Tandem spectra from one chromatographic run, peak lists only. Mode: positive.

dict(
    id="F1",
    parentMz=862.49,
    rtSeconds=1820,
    data=[(265.122, 4), (309.118, 4), (343.206, 5), (353.182, 5), (397.229, 3), (635.240, 18), (663.556, 3), (684.373, 4), (757.352, 4), (759.573, 3), (801.279, 6), (844.624, 74), (845.424, 100), (846.482, 3)]
)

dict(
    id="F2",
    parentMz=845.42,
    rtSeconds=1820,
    data=[(265.041, 22), (309.173, 34), (343.173, 22), (352.969, 53), (502.356, 47), (520.261, 48), (546.320, 24), (547.342, 32), (560.299, 59), (591.139, 23), (635.372, 100), (801.378, 22), (826.637, 44), (827.609, 30)]
)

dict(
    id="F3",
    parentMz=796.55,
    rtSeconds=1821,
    data=[(303.226, 21), (466.335, 9), (467.300, 9), (476.367, 68), (477.449, 9), (484.260, 18), (485.234, 20), (494.399, 54), (520.371, 44), (529.449, 10), (536.437, 9), (537.355, 8), (538.446, 100), (778.468, 8)]
)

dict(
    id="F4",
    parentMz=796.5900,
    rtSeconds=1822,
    data=[(303.181, 53), (305.241, 14), (476.314, 68), (477.397, 16), (494.290, 64), (495.314, 19), (520.337, 58), (521.318, 18), (538.350, 100), (539.358, 29), (693.432, 10), (777.565, 15), (778.530, 15), (796.578, 10)]
)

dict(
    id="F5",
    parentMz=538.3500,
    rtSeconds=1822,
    data=[(205.171, 5), (218.154, 5), (236.264, 13), (275.263, 9), (303.167, 100), (304.323, 10), (305.288, 9), (321.380, 5), (379.218, 20), (417.384, 6), (435.269, 56), (436.399, 10), (479.284, 6), (520.308, 34)]
)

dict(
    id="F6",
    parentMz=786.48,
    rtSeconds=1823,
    data=[(504.430, 18), (522.431, 10), (540.187, 2), (614.371, 2), (644.893, 2), (645.964, 2), (646.980, 2), (726.924, 3), (751.446, 2), (767.727, 13), (768.532, 100), (769.374, 4)]
)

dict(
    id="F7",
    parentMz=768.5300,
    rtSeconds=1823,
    data=[(249.241, 11), (301.283, 21), (416.994, 10), (448.458, 30), (466.282, 30), (484.293, 16), (520.285, 70), (538.419, 100), (619.350, 12), (647.335, 11), (665.682, 19), (670.234, 12), (740.585, 12), (760.394, 16)]
)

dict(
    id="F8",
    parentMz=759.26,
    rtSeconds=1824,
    data=[(221.032, 40), (257.099, 52), (264.912, 29), (301.050, 95), (309.098, 66), (353.177, 58), (397.180, 50), (441.176, 38), (529.330, 25), (591.303, 100), (627.494, 33), (653.112, 25), (671.287, 80), (715.427, 58)]
)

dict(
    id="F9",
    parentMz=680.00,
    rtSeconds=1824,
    data=[(446.345, 18), (468.343, 14), (537.309, 45), (538.377, 14), (567.223, 13), (619.027, 17), (620.178, 13), (623.343, 21), (642.413, 39), (643.467, 13), (644.470, 36), (660.430, 41), (661.395, 100), (662.295, 38)]
)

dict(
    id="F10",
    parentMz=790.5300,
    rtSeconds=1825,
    data=[(265.081, 5), (271.186, 5), (309.152, 6), (315.095, 8), (353.220, 5), (397.073, 3), (441.228, 3), (591.244, 9), (641.071, 2), (685.411, 3), (729.345, 5), (771.544, 24), (772.720, 46), (773.404, 100)]
)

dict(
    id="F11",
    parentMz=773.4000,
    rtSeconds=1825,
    data=[(221.046, 21), (265.085, 36), (271.055, 59), (309.103, 41), (314.983, 100), (353.169, 33), (397.269, 27), (452.379, 40), (470.227, 57), (509.272, 21), (538.461, 28), (591.210, 68), (685.416, 45), (729.343, 35)]
)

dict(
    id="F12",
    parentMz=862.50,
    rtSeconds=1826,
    data=[(265.071, 5), (282.961, 3), (299.093, 5), (309.052, 5), (343.161, 8), (353.084, 5), (441.178, 4), (635.231, 11), (801.196, 5), (842.725, 5), (843.581, 3), (844.714, 57), (845.393, 100), (846.386, 11)]
)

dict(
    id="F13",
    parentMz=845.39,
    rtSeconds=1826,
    data=[(309.001, 35), (342.931, 56), (353.075, 34), (397.134, 26), (441.266, 28), (485.281, 28), (502.336, 88), (520.410, 31), (560.297, 41), (635.314, 100), (757.526, 65), (801.355, 80), (826.549, 47), (827.420, 48)]
)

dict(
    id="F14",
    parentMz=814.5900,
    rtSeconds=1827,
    data=[(795.727, 32), (796.552, 100), (797.503, 14)]
)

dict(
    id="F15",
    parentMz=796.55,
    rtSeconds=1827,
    data=[(303.206, 17), (466.324, 7), (476.303, 62), (477.494, 5), (484.256, 9), (485.317, 10), (494.346, 71), (520.384, 43), (521.420, 6), (529.402, 6), (536.369, 9), (537.483, 6), (538.377, 100), (539.506, 6)]
)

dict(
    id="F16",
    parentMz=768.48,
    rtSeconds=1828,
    data=[(303.253, 94), (305.211, 18), (359.416, 19), (417.492, 62), (466.382, 38), (467.206, 26), (468.665, 32), (484.460, 27), (520.388, 100), (538.458, 97), (588.302, 20), (711.813, 24), (733.181, 21), (750.664, 50)]
)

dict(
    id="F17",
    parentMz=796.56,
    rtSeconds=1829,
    data=[(303.256, 55), (304.228, 10), (305.232, 16), (476.357, 69), (477.364, 14), (494.346, 63), (495.435, 20), (520.342, 49), (521.459, 15), (538.298, 100), (539.391, 30), (693.456, 10), (777.465, 15), (778.495, 15)]
)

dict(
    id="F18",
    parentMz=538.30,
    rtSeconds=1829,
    data=[(179.134, 9), (236.136, 9), (285.185, 7), (303.246, 100), (304.308, 15), (305.318, 18), (361.206, 7), (379.031, 10), (380.195, 6), (394.432, 5), (418.349, 6), (435.221, 75), (436.339, 8), (520.356, 29)]
)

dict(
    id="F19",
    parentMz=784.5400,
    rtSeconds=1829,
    data=[(504.373, 25), (522.417, 30), (523.547, 43), (524.353, 18), (620.518, 29), (644.000, 32), (645.155, 23), (723.137, 20), (724.402, 33), (725.504, 22), (726.593, 18), (765.529, 20), (766.452, 100), (767.407, 19)]
)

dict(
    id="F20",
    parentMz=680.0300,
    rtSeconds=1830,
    data=[(446.459, 13), (537.319, 22), (538.429, 8), (567.408, 10), (618.855, 22), (623.325, 19), (642.466, 21), (643.526, 14), (644.606, 12), (645.520, 9), (660.488, 41), (661.354, 100), (662.312, 30), (663.443, 11)]
)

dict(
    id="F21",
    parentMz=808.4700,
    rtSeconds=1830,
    data=[(359.209, 6), (504.351, 7), (522.448, 9), (607.393, 13), (608.467, 5), (625.497, 37), (626.449, 7), (747.148, 5), (748.534, 19), (749.431, 100), (750.521, 18), (789.660, 11), (790.518, 9), (791.333, 4)]
)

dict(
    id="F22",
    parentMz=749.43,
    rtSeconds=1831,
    data=[(603.496, 6), (623.867, 4), (624.715, 15), (625.461, 100), (626.547, 16)]
)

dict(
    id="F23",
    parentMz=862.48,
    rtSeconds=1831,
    data=[(265.089, 3), (299.097, 5), (309.052, 5), (343.100, 8), (353.047, 3), (397.166, 3), (441.079, 4), (635.255, 7), (661.733, 3), (801.246, 4), (843.780, 3), (844.679, 30), (845.390, 100), (846.377, 16)]
)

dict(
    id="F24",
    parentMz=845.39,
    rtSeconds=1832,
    data=[(265.042, 73), (299.201, 100), (342.978, 83), (353.154, 46), (397.269, 52), (485.349, 50), (520.378, 54), (529.088, 48), (560.442, 56), (635.225, 73), (706.362, 49), (713.253, 53), (801.319, 48), (826.438, 79)]
)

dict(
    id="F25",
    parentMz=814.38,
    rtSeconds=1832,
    data=[(753.493, 2), (794.561, 35), (795.512, 29), (796.527, 100), (797.501, 7)]
)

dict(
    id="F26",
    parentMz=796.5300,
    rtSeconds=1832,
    data=[(303.221, 16), (466.288, 9), (476.318, 65), (477.333, 8), (484.299, 11), (485.339, 12), (494.349, 71), (495.384, 7), (519.490, 11), (520.347, 54), (529.469, 9), (538.353, 100), (547.329, 7), (777.607, 10)]
)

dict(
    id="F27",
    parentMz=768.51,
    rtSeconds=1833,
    data=[(305.347, 20), (399.221, 13), (419.495, 15), (434.268, 13), (448.358, 79), (466.323, 44), (484.701, 43), (502.244, 20), (510.400, 33), (520.451, 93), (521.281, 13), (538.510, 100), (665.460, 14), (750.136, 15)]
)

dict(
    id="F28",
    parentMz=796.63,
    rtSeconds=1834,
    data=[(303.153, 51), (305.312, 13), (435.207, 11), (476.327, 71), (477.414, 18), (494.394, 67), (495.418, 17), (520.365, 58), (521.399, 15), (538.325, 100), (539.446, 29), (693.452, 10), (777.581, 15), (778.519, 14)]
)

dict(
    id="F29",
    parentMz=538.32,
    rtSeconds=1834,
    data=[(179.039, 9), (236.269, 6), (261.149, 5), (275.248, 8), (303.226, 100), (304.264, 12), (305.292, 10), (361.339, 6), (435.303, 55), (436.431, 6), (449.421, 7), (479.218, 6), (520.459, 26), (521.370, 8)]
)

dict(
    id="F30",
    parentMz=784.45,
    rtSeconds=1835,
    data=[(502.461, 22), (504.363, 18), (522.350, 22), (523.407, 25), (524.382, 23), (537.511, 19), (555.109, 18), (620.489, 20), (644.015, 22), (724.333, 32), (725.412, 23), (748.786, 23), (765.448, 42), (766.433, 100)]
)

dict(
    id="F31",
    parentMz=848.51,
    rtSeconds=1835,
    data=[(309.106, 7), (329.250, 7), (520.348, 9), (528.368, 13), (538.283, 10), (546.380, 10), (547.333, 9), (575.492, 7), (635.293, 23), (794.489, 13), (829.471, 14), (830.666, 46), (831.358, 100), (832.318, 12)]
)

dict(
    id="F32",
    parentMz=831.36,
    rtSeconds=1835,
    data=[(265.089, 13), (309.016, 18), (328.995, 21), (353.088, 22), (397.140, 13), (441.357, 23), (622.216, 22), (635.269, 47), (637.052, 14), (648.155, 16), (743.386, 17), (787.089, 31), (794.586, 100), (812.629, 40)]
)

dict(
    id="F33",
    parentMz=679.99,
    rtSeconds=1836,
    data=[(446.290, 15), (468.410, 9), (537.276, 22), (619.078, 19), (621.183, 6), (622.697, 8), (623.314, 25), (642.336, 21), (643.492, 14), (644.506, 14), (647.413, 6), (660.390, 21), (661.264, 100), (662.357, 29)]
)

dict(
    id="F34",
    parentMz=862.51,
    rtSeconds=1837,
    data=[(265.014, 3), (299.166, 6), (309.173, 5), (343.148, 7), (353.145, 4), (397.152, 4), (441.194, 4), (529.233, 3), (635.241, 8), (757.335, 3), (801.217, 3), (844.729, 24), (845.374, 100), (846.391, 11)]
)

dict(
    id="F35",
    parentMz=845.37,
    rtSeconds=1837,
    data=[(299.212, 72), (309.192, 28), (343.016, 82), (353.211, 81), (397.177, 33), (485.122, 40), (529.336, 31), (547.305, 26), (581.291, 43), (635.245, 98), (739.233, 29), (757.227, 37), (801.347, 100), (826.665, 27)]
)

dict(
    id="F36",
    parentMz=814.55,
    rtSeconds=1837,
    data=[(755.502, 3), (795.648, 29), (796.569, 100), (797.480, 10)]
)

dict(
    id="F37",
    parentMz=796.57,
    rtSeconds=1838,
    data=[(236.064, 5), (303.264, 18), (475.574, 7), (476.320, 75), (477.431, 10), (494.348, 69), (495.273, 6), (518.303, 6), (520.335, 44), (529.536, 7), (536.466, 8), (538.341, 100), (539.553, 5), (777.457, 11)]
)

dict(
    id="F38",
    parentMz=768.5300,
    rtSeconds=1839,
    data=[(275.180, 11), (303.350, 46), (317.385, 11), (359.237, 14), (389.241, 9), (448.375, 25), (466.459, 64), (484.203, 17), (520.517, 42), (534.531, 32), (538.263, 100), (577.287, 11), (682.681, 10), (749.473, 9)]
)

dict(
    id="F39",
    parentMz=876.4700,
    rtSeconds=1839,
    data=[(313.196, 5), (353.248, 5), (357.076, 10), (575.495, 15), (576.693, 6), (577.482, 33), (579.491, 5), (601.475, 11), (603.539, 15), (635.354, 8), (856.488, 15), (857.591, 19), (858.743, 24), (859.383, 100)]
)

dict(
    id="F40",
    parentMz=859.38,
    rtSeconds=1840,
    data=[(265.154, 38), (313.241, 48), (353.120, 37), (357.087, 77), (575.398, 39), (577.529, 47), (601.483, 100), (602.473, 44), (603.590, 54), (635.214, 54), (815.578, 38), (822.597, 67), (839.737, 42), (840.792, 77)]
)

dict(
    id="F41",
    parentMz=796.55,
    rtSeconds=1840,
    data=[(303.197, 54), (305.209, 13), (417.330, 9), (476.293, 64), (477.394, 17), (494.361, 60), (495.378, 17), (520.328, 58), (521.414, 14), (538.345, 100), (539.375, 25), (693.470, 13), (777.505, 16), (778.463, 19)]
)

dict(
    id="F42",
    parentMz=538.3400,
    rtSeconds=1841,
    data=[(179.153, 5), (205.182, 5), (236.039, 14), (275.291, 18), (303.169, 100), (304.271, 16), (305.337, 13), (323.197, 9), (379.342, 14), (435.404, 47), (436.362, 15), (479.409, 6), (520.489, 26), (521.347, 5)]
)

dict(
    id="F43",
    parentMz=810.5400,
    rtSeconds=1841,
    data=[(291.221, 12), (522.230, 5), (537.538, 5), (616.107, 29), (617.244, 9), (625.409, 7), (626.531, 10), (749.387, 26), (750.407, 36), (751.447, 8), (791.861, 8), (792.658, 22), (793.333, 100), (794.294, 7)]
)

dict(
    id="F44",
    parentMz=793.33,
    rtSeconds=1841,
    data=[(247.232, 34), (265.078, 34), (291.279, 100), (299.242, 42), (309.156, 26), (335.105, 42), (353.149, 45), (397.201, 23), (599.195, 31), (667.157, 30), (705.406, 42), (749.295, 93), (774.471, 24), (775.409, 24)]
)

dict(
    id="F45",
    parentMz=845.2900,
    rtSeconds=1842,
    data=[(265.117, 42), (266.991, 19), (299.173, 55), (309.136, 58), (343.172, 55), (353.073, 20), (537.293, 17), (581.416, 18), (635.278, 100), (669.251, 18), (756.962, 24), (757.646, 26), (801.302, 55), (826.530, 30)]
)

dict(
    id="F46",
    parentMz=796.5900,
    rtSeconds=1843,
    data=[(301.277, 6), (303.228, 25), (476.398, 62), (477.462, 8), (494.322, 84), (495.317, 8), (520.446, 45), (536.289, 11), (537.363, 10), (538.359, 100), (539.256, 9), (693.296, 7), (777.476, 8), (778.545, 9)]
)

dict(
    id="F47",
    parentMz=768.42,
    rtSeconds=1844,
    data=[(275.180, 20), (303.223, 54), (305.307, 34), (374.337, 16), (448.246, 95), (466.348, 100), (476.250, 25), (484.080, 37), (502.285, 37), (520.622, 92), (538.461, 69), (748.552, 19), (750.157, 49), (751.286, 34)]
)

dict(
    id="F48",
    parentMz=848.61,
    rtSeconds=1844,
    data=[(329.046, 5), (397.177, 5), (520.415, 5), (528.367, 4), (538.454, 5), (546.394, 5), (549.303, 6), (635.304, 16), (794.513, 6), (812.626, 5), (829.730, 6), (830.617, 24), (831.379, 100), (832.460, 16)]
)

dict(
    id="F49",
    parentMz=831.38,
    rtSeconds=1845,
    data=[(265.096, 24), (329.196, 37), (397.114, 16), (441.212, 28), (485.257, 15), (523.451, 19), (547.302, 17), (622.547, 23), (635.299, 100), (656.993, 18), (743.367, 23), (787.326, 21), (794.607, 74), (812.570, 72)]
)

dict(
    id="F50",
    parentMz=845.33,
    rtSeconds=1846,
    data=[(265.102, 35), (299.206, 61), (309.140, 37), (343.126, 100), (353.121, 36), (397.116, 26), (441.433, 23), (485.000, 31), (529.197, 19), (573.239, 19), (581.255, 21), (635.331, 88), (757.277, 53), (801.393, 72)]
)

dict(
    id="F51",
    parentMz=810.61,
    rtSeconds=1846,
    data=[(291.234, 10), (309.090, 5), (335.052, 5), (353.208, 5), (441.216, 3), (616.149, 20), (617.163, 9), (626.467, 5), (749.416, 7), (750.429, 23), (791.384, 5), (792.727, 30), (793.352, 100), (794.400, 19)]
)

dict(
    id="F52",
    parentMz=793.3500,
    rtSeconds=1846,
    data=[(247.187, 26), (264.951, 27), (279.075, 17), (291.266, 100), (299.173, 24), (309.092, 26), (317.326, 26), (335.074, 37), (353.155, 22), (485.188, 17), (513.195, 28), (667.183, 22), (705.378, 21), (749.263, 55)]
)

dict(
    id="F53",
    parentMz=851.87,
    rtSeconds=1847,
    data=[(551.459, 28), (552.494, 7), (573.431, 6), (577.482, 42), (578.475, 16), (616.211, 33), (657.749, 7), (793.434, 7), (814.616, 7), (816.432, 6), (818.447, 6), (832.585, 52), (833.386, 100), (834.419, 25)]
)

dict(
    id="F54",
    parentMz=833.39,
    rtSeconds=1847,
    data=[(487.365, 32), (502.796, 25), (549.246, 36), (573.638, 29), (577.459, 27), (638.228, 38), (682.976, 24), (760.830, 36), (794.577, 100), (795.632, 97), (814.527, 97), (815.507, 36), (816.456, 32), (821.532, 24)]
)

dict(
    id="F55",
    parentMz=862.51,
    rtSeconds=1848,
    data=[(265.087, 5), (299.229, 6), (309.169, 6), (343.082, 8), (353.128, 5), (397.071, 4), (441.142, 4), (484.990, 3), (635.326, 8), (757.377, 3), (801.365, 5), (844.721, 12), (845.325, 100), (846.432, 16)]
)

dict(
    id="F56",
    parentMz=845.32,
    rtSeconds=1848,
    data=[(264.972, 44), (299.229, 26), (309.022, 41), (343.179, 77), (353.050, 67), (397.171, 17), (441.261, 28), (529.372, 15), (536.982, 22), (635.245, 100), (660.201, 21), (669.596, 28), (757.241, 17), (801.558, 56)]
)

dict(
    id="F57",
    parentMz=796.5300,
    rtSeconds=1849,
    data=[(275.187, 6), (303.285, 20), (305.127, 6), (359.306, 10), (417.284, 8), (476.278, 62), (484.328, 9), (494.351, 52), (519.554, 7), (520.303, 42), (537.262, 6), (538.420, 100), (539.367, 6), (777.850, 7)]
)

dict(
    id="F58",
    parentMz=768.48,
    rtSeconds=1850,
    data=[(236.146, 22), (303.336, 22), (345.179, 13), (417.060, 10), (448.309, 34), (466.454, 62), (484.452, 26), (485.255, 19), (502.576, 10), (503.298, 17), (520.410, 65), (538.466, 100), (709.192, 11), (750.685, 16)]
)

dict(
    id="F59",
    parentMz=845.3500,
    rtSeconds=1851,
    data=[(265.188, 42), (299.171, 53), (309.130, 44), (343.035, 91), (353.141, 35), (397.187, 33), (441.237, 27), (485.046, 19), (529.121, 20), (547.269, 17), (635.368, 100), (713.294, 24), (757.341, 49), (801.366, 77)]
)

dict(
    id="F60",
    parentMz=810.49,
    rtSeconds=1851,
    data=[(291.263, 8), (309.107, 3), (335.140, 3), (353.197, 3), (397.191, 3), (616.128, 11), (617.271, 5), (625.549, 3), (705.270, 3), (749.438, 14), (750.447, 7), (791.473, 4), (793.209, 100), (794.341, 4)]
)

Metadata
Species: Ostreococcus marinus
Instrument: LTQ XL
Study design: Total lipid extracts of five marine eukaryotic phytoplankton cultures were profiled by intact polar lipid mass spectrometry in positive mode. The design compares lipid profiles across different phytoplankton species, with one Pelagomonas culture grown without iron.
Preparation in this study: Total lipid extracts of phytoplankton cultures analysed by LC-MS on an LTQ XL in positive ion mode.
Run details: method: LTQ XL, positive mode; extract: total lipid extract
Dataset: Eukaryotic marine phytoplankton cultures total lipid extracts positive mode
Accession: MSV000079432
